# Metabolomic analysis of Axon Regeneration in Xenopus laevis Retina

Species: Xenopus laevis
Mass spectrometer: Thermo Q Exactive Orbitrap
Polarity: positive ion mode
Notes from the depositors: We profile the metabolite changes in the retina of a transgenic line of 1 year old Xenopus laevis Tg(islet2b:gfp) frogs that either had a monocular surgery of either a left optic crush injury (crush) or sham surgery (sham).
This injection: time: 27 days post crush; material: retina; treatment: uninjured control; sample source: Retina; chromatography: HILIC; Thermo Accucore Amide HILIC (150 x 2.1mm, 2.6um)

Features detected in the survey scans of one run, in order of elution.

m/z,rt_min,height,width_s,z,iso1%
244.2628,3.10,1.4e5,7,-,-
183.1851,3.10,1.4e5,6,-,-
190.1585,3.10,1.4e5,6,-,-
767.5393,3.10,1.2e5,15,1,60
256.1689,3.10,1.2e5,7,-,-
228.2315,3.12,8.8e5,6,1,16
182.1898,3.12,8.1e5,6,1,14
314.3042,3.12,7.5e5,29,-,-
285.2891,3.12,6.4e5,32,-,-
320.2882,3.12,5.2e5,6,-,-
230.2471,3.12,4.7e5,19,1,24
227.1535,3.12,3.4e5,5,-,-
319.2945,3.12,3.3e5,6,-,-
236.1499,3.12,2.9e5,6,-,-
285.3271,3.12,2.3e5,5,-,-
127.1228,3.12,2.1e5,6,-,-
178.1585,3.12,1.9e5,6,-,-
369.3827,3.12,1.9e5,6,-,-
169.1694,3.12,1.8e5,5,-,-
564.3947,3.12,1.5e5,16,1,56
242.1531,3.12,1.2e5,6,-,-
270.1843,3.12,1.2e5,9,-,-
348.2091,3.14,1.5e6,23,-,-
89.6175,3.14,5.1e5,4,-,-
83.0564,3.14,3.4e5,13,-,-
250.1038,3.14,2.4e5,9,-,-
89.7290,3.14,2.4e5,5,-,-
793.5909,3.14,2.2e5,6,1,57
279.1302,3.14,2.1e5,9,-,-
198.1271,3.14,2.1e5,12,-,-
554.2858,3.14,1.8e5,6,-,-
89.6170,3.14,1.6e5,6,-,-
782.5675,3.15,1.4e6,4,1,56
778.5355,3.15,8.5e5,5,1,54
764.5565,3.15,2.0e5,6,-,-
528.2701,3.15,1.2e5,8,-,-
786.5985,3.17,6.9e5,5,1,50
756.5516,3.17,5.5e5,4,1,51
784.5839,3.17,5.3e5,4,1,40
96.0559,3.17,3.4e5,166,-,-
194.1534,3.17,2.5e5,6,-,-
138.1217,3.17,2.3e5,40,-,-
84.2843,3.17,1.5e5,4,-,-
755.5388,3.17,1.3e5,4,-,-
716.5562,3.19,1.5e5,6,-,-
349.2125,3.20,2.9e5,24,-,-
208.1690,3.20,1.4e5,14,-,-
199.1799,3.20,1.3e5,22,-,-
704.5200,3.22,6.3e5,4,1,36
81.3937,3.22,5.5e5,5,-,-
84.5082,3.22,5.4e5,6,-,-
81.5052,3.22,2.4e5,4,-,-
84.6197,3.22,2.2e5,5,-,-
84.5075,3.22,1.6e5,7,-,-
81.3930,3.22,1.5e5,5,-,-
746.6033,3.24,1.4e6,4,1,43
706.5359,3.24,1.3e6,4,1,47
718.5722,3.24,5.6e5,5,1,44
788.6145,3.24,3.1e5,4,1,51
343.2943,3.24,1.3e5,13,-,-
94.0528,3.26,1.2e5,99,-,-
154.0719,3.27,1.4e6,9,-,-
272.1847,3.27,1.1e6,24,-,-
189.1381,3.27,1.3e5,20,-,-
198.1847,3.29,2.0e5,6,-,-
138.0659,3.33,1.4e6,131,-,-
852.5508,3.33,1.2e6,15,1,56
906.5977,3.33,6.1e5,20,1,61
908.6140,3.33,5.1e5,13,-,-
828.5514,3.33,3.8e5,14,1,52
790.5721,3.33,2.6e5,13,1,46
764.5565,3.33,2.2e5,13,1,58
83.0687,3.33,2.2e5,7,-,-
346.2212,3.33,2.0e5,29,-,-
92.5081,3.33,1.7e5,6,-,-
273.1881,3.33,1.5e5,29,-,-
83.0529,3.33,1.5e5,16,-,-
243.1484,3.33,1.4e5,15,-,-
440.2662,3.33,1.3e5,95,-,-
188.1640,3.33,1.2e5,18,-,-
795.6072,3.33,1.2e5,13,-,-
184.1116,3.33,1.2e5,16,-,-
730.5359,3.34,1.5e6,13,1,43
782.5687,3.34,1.3e6,12,1,52
854.5675,3.34,1.1e6,14,1,58
778.5357,3.34,1.1e6,12,1,48
89.6175,3.34,7.6e5,14,-,-
830.5672,3.34,6.8e5,13,1,52
786.5987,3.34,6.5e5,13,1,49
792.5880,3.34,5.7e5,12,1,42
756.5518,3.34,4.9e5,13,1,41
818.6033,3.34,4.7e5,13,1,64
704.5203,3.34,4.4e5,13,-,-
81.3937,3.34,4.2e5,13,-,-
92.7321,3.34,3.8e5,13,-,-
84.5082,3.34,3.8e5,13,-,-
89.7290,3.34,3.5e5,13,-,-
754.5358,3.34,3.2e5,10,1,43
826.5355,3.34,2.7e5,16,1,57
89.6167,3.34,2.5e5,12,-,-
746.5677,3.34,2.5e5,13,-,-
744.5877,3.34,2.1e5,9,-,-
89.3936,3.34,2.1e5,12,-,-
92.8436,3.34,1.8e5,9,-,-
802.5359,3.34,1.8e5,9,1,47
818.5675,3.34,1.8e5,9,1,52
716.5566,3.34,1.7e5,10,-,-
84.6197,3.34,1.7e5,10,-,-
81.5052,3.34,1.6e5,12,-,-
86.7270,3.34,1.6e5,10,-,-
92.7312,3.34,1.3e5,12,-,-
81.3930,3.34,1.2e5,12,-,-
766.5730,3.34,1.2e5,10,1,52
763.5915,3.36,2.0e5,13,-,-
820.5828,3.36,1.6e5,17,-,-
472.3406,3.38,2.5e5,3,-,-
718.5726,3.41,3.3e5,13,-,-
142.1223,3.41,1.4e5,31,-,-
86.0968,3.43,1.3e6,4,-,-
104.1071,3.43,1.1e6,4,-,-
146.1172,3.43,4.3e5,5,-,-
155.1538,3.43,3.7e5,16,-,-
194.1534,3.43,3.4e5,15,-,-
195.1487,3.43,3.4e5,42,-,-
282.3146,3.43,2.4e5,6,-,-
186.1483,3.43,2.3e5,18,-,-
353.1441,3.43,1.6e5,6,-,-
705.5237,3.43,1.6e5,12,-,-
167.1538,3.45,1.3e5,7,-,-
564.8882,3.47,4.8e5,6,-,-
199.0006,3.47,3.3e5,8,-,-
554.9037,3.47,3.2e5,7,-,-
133.0758,3.47,2.8e5,13,-,-
388.2528,3.47,2.2e5,8,-,-
540.8882,3.47,1.9e5,5,-,-
537.8769,3.47,1.9e5,5,-,-
200.9961,3.47,1.3e5,7,-,-
228.1012,3.47,1.2e5,10,-,-
460.2679,3.47,1.1e5,9,-,-
205.0788,3.48,7.0e5,13,1,13
337.2394,3.48,6.4e5,8,-,-
578.9038,3.48,5.8e5,6,1,19
316.2108,3.48,4.3e5,8,1,21
352.1813,3.48,2.5e5,8,-,-
378.1969,3.48,2.2e5,14,1,25
550.8724,3.48,2.1e5,5,-,-
432.2789,3.48,1.9e5,7,-,-
620.4348,3.48,1.6e5,14,-,-
574.9096,3.48,1.4e5,7,-,-
523.8607,3.48,1.2e5,4,-,-
329.3150,3.50,1.1e6,3,-,-
146.9799,3.50,1.6e5,19,-,-
330.3185,3.52,8.2e5,6,-,-
170.1283,3.52,1.4e5,5,-,-
166.0719,3.57,1.4e6,4,-,-
248.2212,3.57,1.4e6,15,-,-
200.1655,3.57,4.0e5,16,-,-
84.0578,3.59,8.9e5,28,-,-
136.1118,3.59,3.3e5,27,-,-
548.2729,3.59,1.4e5,20,-,-
184.0727,3.61,7.4e5,4,-,-
550.3275,3.61,1.3e5,16,-,-
526.2704,3.62,2.1e5,15,-,-
881.5129,3.64,5.4e5,20,-,-
448.3406,3.64,1.9e5,16,-,-
526.3108,3.64,1.7e5,9,-,-
524.3696,3.68,1.2e6,4,1,28
468.3070,3.68,9.1e5,4,-,-
84.0578,3.68,8.2e5,6,-,-
989.6536,3.68,3.4e5,5,-,-
516.3066,3.68,2.8e5,5,-,-
987.6374,3.68,2.3e5,4,-,-
210.1482,3.69,3.6e5,19,1,16
142.1416,3.69,2.1e5,49,-,-
880.5095,3.71,9.9e5,20,-,-
528.3070,3.71,9.3e5,20,1,35
480.3069,3.71,7.0e5,13,1,25
426.3563,3.71,4.5e5,16,1,37
219.1486,3.71,3.1e5,15,1,17
478.2912,3.71,2.1e5,20,1,36
400.3409,3.71,1.6e5,16,-,-
908.5405,3.71,1.6e5,17,-,-
454.2913,3.73,2.8e5,9,1,28
452.2757,3.73,2.2e5,13,-,-
504.3069,3.73,1.5e5,12,-,-
82.0422,3.73,1.5e5,169,-,-
808.5818,3.73,1.5e5,4,-,-
152.0561,3.75,6.0e5,5,-,-
104.1071,3.75,5.9e5,7,-,-
568.3146,3.75,4.6e5,27,1,36
882.5260,3.75,3.7e5,20,1,52
482.3226,3.75,3.0e5,31,1,27
126.1276,3.75,2.7e5,15,-,-
526.3126,3.75,2.2e5,15,-,-
590.3200,3.75,1.8e5,27,-,-
526.3186,3.75,1.4e5,10,-,-
572.3694,3.75,1.4e5,21,1,33
184.0728,3.76,1.0e6,9,1,5
84.0578,3.76,7.0e5,9,-,-
703.5728,3.76,4.3e5,9,1,53
